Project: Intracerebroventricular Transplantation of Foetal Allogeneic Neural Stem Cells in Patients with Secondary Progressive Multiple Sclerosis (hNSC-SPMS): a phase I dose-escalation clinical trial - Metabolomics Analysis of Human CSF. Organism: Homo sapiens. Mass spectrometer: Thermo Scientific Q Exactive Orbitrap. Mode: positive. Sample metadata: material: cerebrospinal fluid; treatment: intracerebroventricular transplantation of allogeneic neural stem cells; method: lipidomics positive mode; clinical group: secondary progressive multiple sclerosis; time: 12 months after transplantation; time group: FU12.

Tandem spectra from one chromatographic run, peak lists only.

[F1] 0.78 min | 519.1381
strong (>30%): 299.0604 437.1917
medium (5-30%): 71.9250 186.1864 244.7206 457.2434 458.9303

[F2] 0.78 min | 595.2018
strong (>30%): 75.0830 82.0711 170.9043 207.1232 529.7718

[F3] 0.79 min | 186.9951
strong (>30%): 104.9927

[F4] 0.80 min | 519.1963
strong (>30%): 437.1948
medium (5-30%): 79.6766 83.4750 94.6543 124.5162 131.0173 165.3925 203.0547

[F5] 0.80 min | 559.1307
strong (>30%): 94.0518 165.8428 381.9216 467.9640 559.1320

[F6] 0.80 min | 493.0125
strong (>30%): 79.8880 104.9928 132.0210 247.0023 447.9240

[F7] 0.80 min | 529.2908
strong (>30%): 115.0869 337.6778
medium (5-30%): 146.8872 243.1838

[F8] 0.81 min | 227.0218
strong (>30%): 62.9826 121.0167 139.0271 144.0320 162.0430 163.0634 181.0741 227.0211
medium (5-30%): 53.9432 81.0703 167.0563 182.8266

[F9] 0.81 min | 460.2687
strong (>30%): 119.0857
medium (5-30%): 135.0804
weak (<5%): 215.7761 256.1660

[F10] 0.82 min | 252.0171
strong (>30%): 111.9342 154.1888 221.8367 232.1793

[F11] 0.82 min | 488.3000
strong (>30%): 74.0971 111.9526 119.0855 403.1227 461.8926

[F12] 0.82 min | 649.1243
strong (>30%): 50.9162 103.8909 157.0054 242.2409 641.3010

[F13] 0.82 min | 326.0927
strong (>30%): 83.0293 187.0309 227.0024 261.0305

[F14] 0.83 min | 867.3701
strong (>30%): 453.1678
medium (5-30%): 61.9043 150.8711 155.8839

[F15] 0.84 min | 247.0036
strong (>30%): 104.9927
weak (<5%): 51.8643 53.6999 57.0551 63.6169 67.8612 87.6213 93.7567 95.9218 109.3487 126.7994 130.3027

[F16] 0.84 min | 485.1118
strong (>30%): 57.0308 64.4198 249.6409 485.1124

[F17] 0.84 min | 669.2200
strong (>30%): 59.0610 68.9500 100.0100 198.8211 232.8344

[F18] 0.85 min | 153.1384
strong (>30%): 153.1385
medium (5-30%): 78.6352

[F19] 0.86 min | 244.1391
strong (>30%): 119.0192 137.0295 142.0349 161.0658 179.0764
medium (5-30%): 101.0090 160.0456 184.0820
weak (<5%): 64.9944 190.8404 200.2056 202.0931

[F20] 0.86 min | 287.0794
strong (>30%): 62.9825 77.0000 77.9900 138.1588 214.9188 227.0212

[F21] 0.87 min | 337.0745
strong (>30%): 337.0747
weak (<5%): 52.0394 57.7994 63.5198 70.5235 106.3300 106.7955 120.6063 129.3005 230.8586

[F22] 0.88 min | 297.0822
strong (>30%): 283.0301
medium (5-30%): 73.0477 91.0581 225.0432 266.9985 281.0513
weak (<5%): 172.9025 265.0213

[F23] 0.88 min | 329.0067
strong (>30%): 104.9927
medium (5-30%): 154.8769 227.0213 247.0042

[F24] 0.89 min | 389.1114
strong (>30%): 75.9098 104.9927 198.2340 241.0962 250.1119

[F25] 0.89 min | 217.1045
strong (>30%): 217.1042
medium (5-30%): 69.9468 120.8415 124.0788

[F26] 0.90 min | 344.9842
strong (>30%): 104.9927 262.9811
medium (5-30%): 107.9328 136.8782 148.9303 240.7246 261.0298 326.1077

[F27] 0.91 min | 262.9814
strong (>30%): 104.9928 119.0191 137.0296 161.0657 179.0763
medium (5-30%): 116.0555 118.9296 125.9934 130.9330 135.0129 145.1534 161.0406

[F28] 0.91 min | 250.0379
strong (>30%): 68.0860 193.0581 227.0212 229.0017

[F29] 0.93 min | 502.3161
strong (>30%): 61.1983 67.7263 88.1127 90.4621 103.5732 142.4343 197.5722 206.1263 208.3811 223.8288 234.4498

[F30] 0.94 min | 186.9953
strong (>30%): 104.9927
weak (<5%): 94.0593 118.9429 145.0963
